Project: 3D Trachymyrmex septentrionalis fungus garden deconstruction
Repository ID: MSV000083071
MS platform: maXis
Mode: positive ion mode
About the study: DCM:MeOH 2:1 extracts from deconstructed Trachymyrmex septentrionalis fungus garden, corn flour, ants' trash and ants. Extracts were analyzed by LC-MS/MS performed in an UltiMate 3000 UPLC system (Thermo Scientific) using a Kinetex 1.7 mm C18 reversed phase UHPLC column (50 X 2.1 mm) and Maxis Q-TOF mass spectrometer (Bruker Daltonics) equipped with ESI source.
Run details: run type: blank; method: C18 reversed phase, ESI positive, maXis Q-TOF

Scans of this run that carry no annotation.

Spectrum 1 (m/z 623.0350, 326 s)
* 289.944 -> 6.29
* 290.929 -> 4.85
* 331.953 -> 13.18
* 351.960 -> 8.76
* 353.952 -> 4.70
* 393.970 -> 22.12
* 395.966 -> 5.19
* 413.975 -> 13.34
* 415.970 -> 13.93
* 455.985 -> 19.29
* 457.983 -> 6.52
* 475.993 -> 21.83
* 477.988 -> 39.51
* 478.984 -> 4.38
* 540.003 -> 100.00
* 541.003 -> 10.27
* 558.015 -> 32.87
* 623.028 -> 97.27

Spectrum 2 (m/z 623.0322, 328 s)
* 287.948 -> 5.12
* 289.944 -> 7.01
* 331.953 -> 11.64
* 351.959 -> 9.36
* 353.956 -> 4.78
* 373.962 -> 5.01
* 393.970 -> 25.16
* 413.976 -> 16.81
* 415.971 -> 14.02
* 455.988 -> 21.95
* 457.982 -> 7.30
* 475.993 -> 26.62
* 477.990 -> 40.92
* 478.989 -> 4.88
* 540.007 -> 100.00
* 541.009 -> 13.25
* 558.017 -> 34.39
* 623.033 -> 98.02

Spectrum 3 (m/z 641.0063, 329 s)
* 102.070 -> 14.32
* 289.017 -> 10.84
* 297.938 -> 11.04
* 310.995 -> 13.90
* 358.284 -> 13.09
* 373.203 -> 11.25
* 438.006 -> 13.50
* 538.021 -> 12.07
* 540.014 -> 36.60
* 582.013 -> 14.93
* 601.940 -> 12.07
* 602.027 -> 100.00
* 604.039 -> 10.84
* 637.970 -> 11.04
* 641.004 -> 27.20

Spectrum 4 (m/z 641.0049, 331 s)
* 117.034 -> 8.70
* 128.107 -> 6.69
* 151.989 -> 9.81
* 169.144 -> 10.14
* 210.150 -> 6.69
* 297.132 -> 6.24
* 318.293 -> 6.13
* 335.212 -> 6.46
* 457.978 -> 6.46
* 475.982 -> 7.36
* 498.764 -> 8.25
* 518.008 -> 8.92
* 539.995 -> 12.71
* 562.026 -> 6.13
* 582.012 -> 7.81
* 602.017 -> 100.00
* 603.022 -> 21.40
* 641.006 -> 9.81

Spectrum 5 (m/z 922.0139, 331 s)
* 124.042 -> 5.42
* 187.148 -> 5.08
* 200.135 -> 4.99
* 242.152 -> 6.12
* 252.132 -> 4.99
* 254.104 -> 5.86
* 264.026 -> 4.90
* 337.277 -> 5.34
* 352.205 -> 5.77
* 379.188 -> 5.08
* 409.164 -> 4.99
* 471.286 -> 5.60
* 515.049 -> 6.30
* 627.493 -> 5.69
* 644.023 -> 5.08
* 675.966 -> 4.99
* 724.139 -> 5.25
* 922.004 -> 100.00

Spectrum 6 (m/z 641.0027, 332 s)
* 225.092 -> 8.22
* 298.990 -> 7.77
* 305.211 -> 5.88
* 310.904 -> 6.55
* 318.994 -> 6.10
* 349.270 -> 7.99
* 393.978 -> 6.44
* 433.175 -> 6.44
* 477.988 -> 11.32
* 527.031 -> 7.55
* 539.416 -> 6.99
* 602.022 -> 100.00
* 603.018 -> 11.99
* 604.084 -> 8.99

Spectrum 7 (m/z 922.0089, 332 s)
* 126.055 -> 6.12
* 184.071 -> 7.46
* 203.062 -> 5.95
* 218.905 -> 6.37
* 242.142 -> 5.03
* 335.255 -> 5.11
* 337.268 -> 10.22
* 339.169 -> 5.03
* 387.239 -> 5.20
* 466.294 -> 5.28
* 473.196 -> 4.95
* 519.283 -> 5.62
* 569.144 -> 6.20
* 676.936 -> 4.78
* 678.142 -> 4.78
* 683.875 -> 5.78
* 846.169 -> 5.20
* 922.014 -> 100.00

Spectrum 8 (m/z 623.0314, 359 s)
* 289.945 -> 10.18
* 290.927 -> 4.94
* 329.959 -> 6.42
* 331.955 -> 13.34
* 351.960 -> 8.28
* 353.955 -> 6.37
* 393.972 -> 26.98
* 413.977 -> 16.23
* 415.975 -> 14.47
* 455.990 -> 19.92
* 457.988 -> 7.29
* 475.996 -> 23.90
* 477.992 -> 42.28
* 478.991 -> 5.36
* 540.010 -> 100.00
* 541.012 -> 14.47
* 558.020 -> 34.76
* 623.037 -> 97.25

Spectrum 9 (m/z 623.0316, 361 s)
* 245.938 -> 4.66
* 289.943 -> 7.09
* 329.959 -> 4.53
* 331.954 -> 11.37
* 333.949 -> 5.42
* 351.958 -> 8.96
* 393.970 -> 23.20
* 413.977 -> 15.71
* 415.973 -> 13.73
* 455.987 -> 22.80
* 457.983 -> 7.31
* 475.993 -> 23.66
* 477.989 -> 38.93
* 478.988 -> 4.74
* 540.006 -> 97.36
* 541.009 -> 11.33
* 558.017 -> 34.82
* 623.031 -> 100.00

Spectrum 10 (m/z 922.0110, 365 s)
* 136.076 -> 7.01
* 140.068 -> 5.33
* 147.087 -> 6.36
* 184.067 -> 5.61
* 226.117 -> 10.10
* 282.841 -> 7.39
* 337.276 -> 34.62
* 338.282 -> 7.48
* 350.189 -> 6.64
* 508.270 -> 5.24
* 520.241 -> 5.99
* 666.639 -> 6.55
* 789.971 -> 7.67
* 819.105 -> 9.92
* 922.013 -> 100.00

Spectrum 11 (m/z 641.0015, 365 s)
* 123.116 -> 22.14
* 299.087 -> 19.03
* 327.214 -> 18.69
* 329.171 -> 19.03
* 338.209 -> 20.07
* 481.012 -> 26.98
* 536.340 -> 22.84
* 602.023 -> 100.00
* 603.026 -> 19.03

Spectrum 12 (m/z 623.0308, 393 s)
* 269.934 -> 4.61
* 289.942 -> 8.43
* 291.936 -> 5.07
* 331.952 -> 12.57
* 333.950 -> 4.98
* 351.961 -> 8.48
* 353.953 -> 5.17
* 393.968 -> 22.17
* 413.974 -> 15.14
* 415.971 -> 16.60
* 455.986 -> 21.65
* 457.981 -> 7.24
* 475.992 -> 24.48
* 477.987 -> 39.57
* 540.005 -> 100.00
* 541.006 -> 11.93
* 558.016 -> 35.73
* 623.031 -> 91.39

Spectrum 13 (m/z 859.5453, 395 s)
* 100.086 -> 7.81
* 109.103 -> 13.42
* 123.116 -> 19.65
* 149.137 -> 12.55
* 153.134 -> 9.83
* 161.136 -> 10.53
* 179.189 -> 8.25
* 187.102 -> 7.37
* 226.117 -> 8.33
* 245.228 -> 10.79
* 263.236 -> 15.70
* 283.022 -> 34.38
* 337.275 -> 13.77
* 576.253 -> 7.10
* 599.499 -> 100.00
* 600.508 -> 48.61
* 601.506 -> 9.65
* 802.539 -> 7.72

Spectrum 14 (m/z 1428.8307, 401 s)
* 200.195 -> 6.79
* 238.147 -> 5.84
* 261.056 -> 6.03
* 331.185 -> 5.75
* 332.157 -> 6.41
* 395.324 -> 5.56
* 412.243 -> 5.56
* 423.097 -> 7.92
* 483.288 -> 7.45
* 682.633 -> 100.00
* 683.633 -> 82.57
* 684.635 -> 17.91
* 700.613 -> 7.73
* 845.727 -> 8.01
* 942.678 -> 12.63
* 943.663 -> 10.27
* 1039.082 -> 6.98
* 1426.391 -> 6.03

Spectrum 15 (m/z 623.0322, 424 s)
* 287.948 -> 6.53
* 289.943 -> 8.03
* 329.959 -> 5.43
* 331.953 -> 12.69
* 351.960 -> 10.01
* 353.955 -> 6.01
* 393.970 -> 23.55
* 395.967 -> 5.30
* 413.978 -> 15.63
* 415.971 -> 15.59
* 455.988 -> 20.71
* 457.983 -> 6.39
* 475.994 -> 25.41
* 477.988 -> 36.51
* 540.006 -> 100.00
* 541.010 -> 11.66
* 558.018 -> 37.96
* 623.032 -> 82.25

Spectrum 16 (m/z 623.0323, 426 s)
* 287.949 -> 7.14
* 289.943 -> 7.75
* 331.954 -> 13.95
* 351.959 -> 7.41
* 353.956 -> 5.63
* 393.969 -> 22.99
* 395.967 -> 5.45
* 413.976 -> 16.38
* 415.974 -> 13.06
* 455.986 -> 21.01
* 457.985 -> 8.44
* 475.995 -> 24.76
* 477.989 -> 36.80
* 540.006 -> 100.00
* 541.008 -> 12.91
* 558.017 -> 36.11
* 559.019 -> 5.03
* 623.032 -> 91.06

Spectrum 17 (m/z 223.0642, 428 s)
* 105.069 -> 51.27
* 135.032 -> 29.96
* 149.023 -> 29.44
* 171.035 -> 29.96
* 178.963 -> 31.47
* 190.997 -> 32.98
* 207.034 -> 67.53
* 208.055 -> 29.96
* 209.013 -> 100.00
* 209.984 -> 31.98

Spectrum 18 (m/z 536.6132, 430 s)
* 170.019 -> 1.41
* 187.114 -> 1.51
* 233.194 -> 1.38
* 282.277 -> 2.39
* 284.330 -> 3.62
* 337.213 -> 2.41
* 492.320 -> 1.36
* 497.283 -> 1.91
* 518.508 -> 1.36
* 534.610 -> 2.71
* 536.609 -> 100.00

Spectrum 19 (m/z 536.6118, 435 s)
* 123.118 -> 1.54
* 185.097 -> 2.41
* 213.158 -> 1.15
* 244.855 -> 1.21
* 284.333 -> 4.12
* 285.114 -> 1.35
* 285.333 -> 1.32
* 307.108 -> 1.30
* 497.286 -> 2.00
* 534.577 -> 1.17
* 536.610 -> 100.00

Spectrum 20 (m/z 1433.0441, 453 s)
* 575.504 -> 100.00
* 576.506 -> 37.16
* 577.510 -> 11.24
* 682.633 -> 3.56
* 716.523 -> 42.60
* 717.524 -> 21.57
* 718.533 -> 4.99

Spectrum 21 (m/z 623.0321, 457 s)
* 289.943 -> 8.38
* 329.961 -> 4.21
* 331.955 -> 11.73
* 333.952 -> 4.64
* 351.958 -> 8.70
* 353.953 -> 5.34
* 373.965 -> 5.30
* 393.970 -> 19.30
* 413.977 -> 15.50
* 415.973 -> 13.36
* 455.987 -> 16.32
* 457.984 -> 6.65
* 475.992 -> 21.97
* 477.988 -> 36.92
* 540.005 -> 100.00
* 541.005 -> 11.13
* 558.015 -> 32.20
* 623.032 -> 99.74

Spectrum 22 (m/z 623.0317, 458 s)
* 269.936 -> 5.21
* 289.945 -> 7.98
* 331.954 -> 9.57
* 351.961 -> 7.81
* 353.957 -> 5.01
* 393.969 -> 16.70
* 395.968 -> 5.73
* 413.977 -> 13.73
* 415.972 -> 13.31
* 455.990 -> 22.07
* 457.983 -> 5.29
* 475.995 -> 20.45
* 477.992 -> 35.56
* 540.007 -> 100.00
* 541.008 -> 12.28
* 558.018 -> 37.38
* 559.019 -> 5.07
* 623.034 -> 98.70

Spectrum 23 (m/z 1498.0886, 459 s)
* 184.075 -> 51.12
* 738.512 -> 2.46
* 780.564 -> 2.53
* 782.579 -> 100.00
* 783.582 -> 50.15
* 784.588 -> 12.73
* 785.587 -> 3.20

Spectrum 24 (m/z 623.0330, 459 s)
* 245.944 -> 6.50
* 269.943 -> 6.51
* 287.958 -> 7.71
* 289.952 -> 12.50
* 331.961 -> 16.43
* 351.970 -> 11.87
* 353.964 -> 8.10
* 373.971 -> 6.35
* 393.978 -> 26.51
* 413.980 -> 18.66
* 415.972 -> 16.21
* 455.995 -> 25.00
* 457.979 -> 7.51
* 475.996 -> 26.30
* 477.988 -> 45.88
* 539.994 -> 100.00
* 540.995 -> 8.79
* 558.007 -> 31.70

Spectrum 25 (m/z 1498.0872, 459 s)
* 184.075 -> 57.86
* 185.078 -> 2.80
* 782.569 -> 100.00
* 783.571 -> 48.63
* 784.573 -> 13.39
* 785.582 -> 2.68

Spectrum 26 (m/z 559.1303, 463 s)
* 223.064 -> 4.57
* 224.061 -> 2.73
* 225.045 -> 4.73
* 226.044 -> 3.88
* 227.039 -> 4.10
* 228.038 -> 3.11
* 229.025 -> 1.91
* 285.006 -> 3.84
* 286.011 -> 5.79
* 287.009 -> 4.95
* 299.064 -> 5.27
* 300.061 -> 5.32
* 301.062 -> 7.72
* 303.053 -> 2.44
* 305.012 -> 2.65
* 356.075 -> 1.82
* 357.066 -> 4.88
* 559.130 -> 100.00

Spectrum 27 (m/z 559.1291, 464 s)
* 193.138 -> 29.51
* 216.112 -> 19.92
* 219.182 -> 30.62
* 223.066 -> 100.00
* 224.074 -> 32.45
* 225.042 -> 39.48
* 226.051 -> 30.62
* 227.048 -> 60.86
* 266.212 -> 20.28
* 287.006 -> 42.06
* 299.066 -> 45.38
* 300.061 -> 57.55
* 301.057 -> 80.43
* 322.128 -> 26.93
* 356.066 -> 52.00
* 357.074 -> 71.57
* 375.095 -> 23.61
* 376.063 -> 20.65

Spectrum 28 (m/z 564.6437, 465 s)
* 128.035 -> 1.66
* 163.037 -> 1.60
* 191.101 -> 1.54
* 272.168 -> 2.08
* 274.181 -> 1.54
* 282.274 -> 5.34
* 284.327 -> 2.06
* 295.171 -> 2.11
* 296.308 -> 1.68
* 297.125 -> 1.63
* 369.343 -> 1.54
* 394.278 -> 1.80
* 548.560 -> 1.83
* 561.394 -> 1.80
* 562.543 -> 1.60
* 562.619 -> 3.17
* 563.119 -> 3.40
* 564.641 -> 100.00

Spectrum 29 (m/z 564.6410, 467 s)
* 149.071 -> 1.79
* 161.132 -> 1.67
* 197.084 -> 1.59
* 244.087 -> 1.73
* 256.291 -> 1.73
* 264.267 -> 1.70
* 265.247 -> 1.59
* 270.281 -> 1.94
* 283.276 -> 1.61
* 284.340 -> 1.64
* 312.344 -> 1.73
* 446.256 -> 1.94
* 501.425 -> 1.82
* 561.416 -> 1.76
* 562.602 -> 1.79
* 562.636 -> 2.20
* 564.640 -> 100.00

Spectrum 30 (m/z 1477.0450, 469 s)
* 184.049 -> 6.15
* 184.073 -> 63.28
* 575.504 -> 100.00
* 576.514 -> 39.97
* 577.518 -> 14.50
* 716.533 -> 47.31
* 717.527 -> 25.00
* 738.505 -> 14.84
* 756.566 -> 14.95
* 757.572 -> 10.47
* 758.570 -> 22.92
* 759.576 -> 14.20
* 760.536 -> 7.25
* 760.573 -> 6.26
* 782.577 -> 30.13
* 783.576 -> 12.22
* 804.543 -> 8.31
* 804.582 -> 5.88
